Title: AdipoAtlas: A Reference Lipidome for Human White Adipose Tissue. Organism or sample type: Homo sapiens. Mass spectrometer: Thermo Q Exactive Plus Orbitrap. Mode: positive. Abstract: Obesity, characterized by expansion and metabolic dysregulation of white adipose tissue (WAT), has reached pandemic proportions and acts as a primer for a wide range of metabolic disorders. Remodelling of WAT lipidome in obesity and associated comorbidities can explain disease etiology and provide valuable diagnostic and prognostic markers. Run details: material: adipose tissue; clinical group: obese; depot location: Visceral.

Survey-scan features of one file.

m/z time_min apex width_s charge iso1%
214.095 25.33 2.4e6 23 - -
860.806 25.35 3.4e6 22 1 56
146.980 25.36 4.6e6 2 - -
214.084 25.36 2.8e6 18 - -
158.027 25.37 2.7e7 3 1 7
141.000 25.38 7.9e6 2 - -
144.982 25.39 1.1e7 27 - -
146.980 25.39 5.2e6 7 - -
198.185 25.41 1.5e7 14 - -
149.023 25.41 2.9e6 6 - -
922.791 25.43 3.1e6 54 - -
149.023 25.46 2.7e6 2 - -
198.185 25.47 1.5e7 6 - -
921.787 25.47 4.4e6 54 - -
144.982 25.49 1.1e7 10 - -
937.762 25.51 2.8e6 50 - -
198.185 25.54 1.5e7 5 - -
158.027 25.56 2.8e7 15 - -
215.089 25.56 2.7e6 65 - -
980.863 25.56 2.4e6 17 - -
852.801 25.58 3.3e6 14 - -
146.980 25.60 5.0e6 7 - -
975.777 25.60 2.8e6 21 1 72
954.848 25.60 1.3e7 16 1 68
214.084 25.60 2.2e6 9 - -
853.804 25.60 2.1e6 14 - -
959.803 25.61 4.4e6 18 1 66
214.095 25.61 2.2e6 13 - -
100.076 25.65 4.2e6 11 - -
149.023 25.65 3.0e6 6 - -
214.085 25.67 2.7e6 6 - -
216.085 25.71 1.6e7 40 - -
141.000 25.71 8.7e6 9 - -
103.956 25.71 2.9e6 19 - -
118.087 25.72 2.0e6 9 1 11
214.085 25.73 2.5e6 6 - -
158.027 25.75 2.9e7 6 - -
216.085 25.75 1.6e7 11 - -
144.982 25.75 1.1e7 10 - -
103.956 25.75 3.3e6 5 - -
212.074 25.75 2.2e6 104 - -
236.071 25.78 2.8e6 51 - -
214.084 25.78 2.5e6 9 - -
198.185 25.79 1.5e7 11 - -
100.076 25.79 4.3e6 12 - -
149.023 25.79 3.0e6 5 - -
141.000 25.80 8.7e6 3 - -
158.027 25.81 2.9e7 4 - -
103.956 25.81 3.1e6 7 - -
198.185 25.82 1.5e7 20 1 14
144.982 25.83 1.2e7 19 - -
146.980 25.83 5.6e6 20 - -
149.023 25.86 3.0e6 12 - -
214.085 25.86 2.3e6 9 - -
226.951 25.87 3.1e6 55 - -
338.342 25.89 4.9e6 101 - -
158.027 25.91 2.7e7 7 - -
214.084 25.92 2.5e6 12 - -
158.027 25.93 2.4e7 3 1 7
214.095 25.95 2.2e6 22 - -
145.017 25.96 2.0e6 94 - -
100.647 25.99 2.4e6 5 - -
103.132 26.00 7.2e6 2 - -
214.085 26.00 2.0e6 6 - -
857.757 26.01 2.8e6 12 - -
103.538 26.02 2.2e6 3 - -
100.535 26.04 1.5e7 5 - -
216.085 26.04 1.4e7 4 - -
100.535 26.04 6.0e6 3 3 9
100.758 26.04 2.9e6 5 - -
103.537 26.05 3.9e6 3 - -
899.746 26.06 3.4e6 26 - -
100.758 26.07 3.6e6 2 - -
100.535 26.10 2.2e7 12 - -
216.085 26.10 1.1e7 13 - -
579.534 26.11 2.3e6 18 1 49
883.772 26.12 1.2e7 43 1 57
103.538 26.12 5.9e6 5 - -
103.425 26.12 3.9e6 10 - -
103.537 26.12 2.1e6 3 - -
103.426 26.13 9.5e6 11 - -
900.750 26.13 2.2e6 24 - -
878.781 26.15 2.8e6 11 - -
158.027 26.17 1.7e7 5 - -
933.857 26.17 1.1e7 22 - -
103.537 26.17 2.3e6 9 - -
102.128 26.18 3.7e7 6 - -
885.778 26.18 2.6e6 24 - -
100.758 26.18 6.1e6 7 - -
100.758 26.18 2.1e6 6 - -
577.519 26.19 3.0e6 21 1 48
905.880 26.19 2.3e6 10 - -
904.878 26.22 3.5e6 12 - -
100.536 26.24 4.1e7 10 - -
878.861 26.24 2.9e6 4 1 61
904.879 26.25 4.6e6 4 1 67
934.859 26.25 2.0e6 16 - -
907.841 26.26 4.2e7 27 1 21
100.536 26.28 4.1e7 3 - -
100.647 26.28 2.6e7 9 - -
